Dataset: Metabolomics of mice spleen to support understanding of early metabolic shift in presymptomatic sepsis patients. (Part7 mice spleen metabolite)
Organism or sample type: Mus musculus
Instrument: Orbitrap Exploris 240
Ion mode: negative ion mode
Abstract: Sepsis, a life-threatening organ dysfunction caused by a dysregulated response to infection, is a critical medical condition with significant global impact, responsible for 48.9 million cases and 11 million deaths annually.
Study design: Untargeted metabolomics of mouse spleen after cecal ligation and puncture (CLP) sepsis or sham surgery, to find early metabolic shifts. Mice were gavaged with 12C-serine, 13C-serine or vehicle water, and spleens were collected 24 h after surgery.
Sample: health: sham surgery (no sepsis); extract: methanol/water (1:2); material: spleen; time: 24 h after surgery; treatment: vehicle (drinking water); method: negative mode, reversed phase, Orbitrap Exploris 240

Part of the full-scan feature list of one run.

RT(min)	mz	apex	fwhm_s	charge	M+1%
6.32	356.018	3.1e5	4	-	-
6.32	300.193	2.5e5	5	1	18
6.32	346.198	2.0e5	3	-	-
6.32	778.928	2.0e5	3	2	72
6.32	370.084	1.8e5	3	-	-
6.32	556.241	1.6e5	3	-	-
6.32	265.133	1.3e5	3	-	-
6.32	546.212	1.2e5	2	-	-
6.32	314.134	1.0e5	3	-	-
6.32	838.379	1.0e5	3	-	-
6.32	336.170	9.5e4	4	-	-
6.32	626.224	7.9e4	3	-	-
6.32	118.993	7.7e4	141	-	-
6.32	428.288	7.4e4	3	-	-
6.32	357.214	7.1e4	3	-	-
6.32	382.047	6.6e4	3	-	-
6.32	542.999	6.4e4	3	-	-
6.32	346.070	6.3e4	3	-	-
6.32	690.405	5.7e4	3	-	-
6.32	203.074	5.2e4	3	-	-
6.32	500.309	4.5e4	2	-	-
6.33	741.896	3.6e5	3	1	51
6.33	328.073	3.1e5	4	-	-
6.33	512.230	2.8e5	3	-	-
6.33	355.028	2.6e5	3	1	14
6.33	230.153	2.5e5	3	-	-
6.33	513.238	2.5e5	3	-	-
6.33	372.083	2.1e5	3	-	-
6.33	397.068	2.0e5	3	-	-
6.33	365.131	2.0e5	3	-	-
6.33	345.125	1.9e5	3	-	-
6.33	481.301	1.7e5	3	-	-
6.33	185.166	1.6e5	3	-	-
6.33	475.011	1.6e5	3	1	20
6.33	318.044	1.2e5	3	-	-
6.33	442.065	1.1e5	4	-	-
6.33	387.055	1.1e5	4	-	-
6.33	342.123	1.0e5	3	-	-
6.33	358.083	1.0e5	3	-	-
6.33	571.215	9.9e4	3	-	-
